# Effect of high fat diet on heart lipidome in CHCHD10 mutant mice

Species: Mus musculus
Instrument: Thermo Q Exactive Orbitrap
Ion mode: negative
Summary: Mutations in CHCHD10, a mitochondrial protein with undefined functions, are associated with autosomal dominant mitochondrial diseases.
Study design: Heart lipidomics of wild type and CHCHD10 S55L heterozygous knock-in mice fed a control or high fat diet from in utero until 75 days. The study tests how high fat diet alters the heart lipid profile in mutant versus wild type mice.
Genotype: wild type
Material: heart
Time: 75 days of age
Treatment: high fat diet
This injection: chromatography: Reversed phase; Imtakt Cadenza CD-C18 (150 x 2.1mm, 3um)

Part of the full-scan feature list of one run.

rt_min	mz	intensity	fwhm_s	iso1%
5.71	760.2764	6.6e4	7	-
5.71	1159.6950	6.2e4	5	63
5.73	631.3368	4.4e5	8	28
5.73	1045.6269	4.1e5	7	47
5.73	554.3243	2.6e5	8	33
5.73	577.2763	2.4e5	8	37
5.73	666.3192	2.1e5	7	32
5.73	750.3216	1.9e5	8	34
5.73	606.2367	1.3e5	7	-
5.73	560.2394	1.1e5	9	-
5.73	1113.6142	1.1e5	6	57
5.73	744.3051	9.6e4	7	45
5.73	1078.6370	7.5e4	6	-
5.73	812.2930	7.4e4	6	-
5.73	606.3420	7.4e4	6	-
5.73	534.2370	7.3e4	7	-
5.73	734.3057	6.8e4	7	-
5.75	640.3624	3.7e5	7	40
5.75	561.2568	3.5e5	8	32
5.75	529.3316	2.5e5	8	30
5.75	612.2532	2.4e5	7	26
5.75	953.5650	2.1e5	6	61
5.75	337.2056	1.9e5	6	-
5.75	574.2559	1.8e5	8	32
5.75	522.2837	1.3e5	8	-
5.75	596.2375	1.2e5	7	-
5.75	975.5462	1.1e5	6	68
5.75	504.2737	1.1e5	7	-
5.75	629.2455	8.2e4	8	-
5.75	680.2409	8.0e4	7	-
5.75	674.2237	7.6e4	7	-
5.75	576.2033	7.6e4	7	-
5.75	293.2123	7.5e4	8	-
5.75	986.5741	7.4e4	6	-
5.75	594.2654	7.2e4	8	-
5.75	645.2637	6.3e4	8	-
5.77	554.2875	2.3e5	6	36
5.77	643.3200	1.5e5	12	41
5.77	1008.5569	7.0e4	8	62
5.79	960.5591	2.0e5	6	40
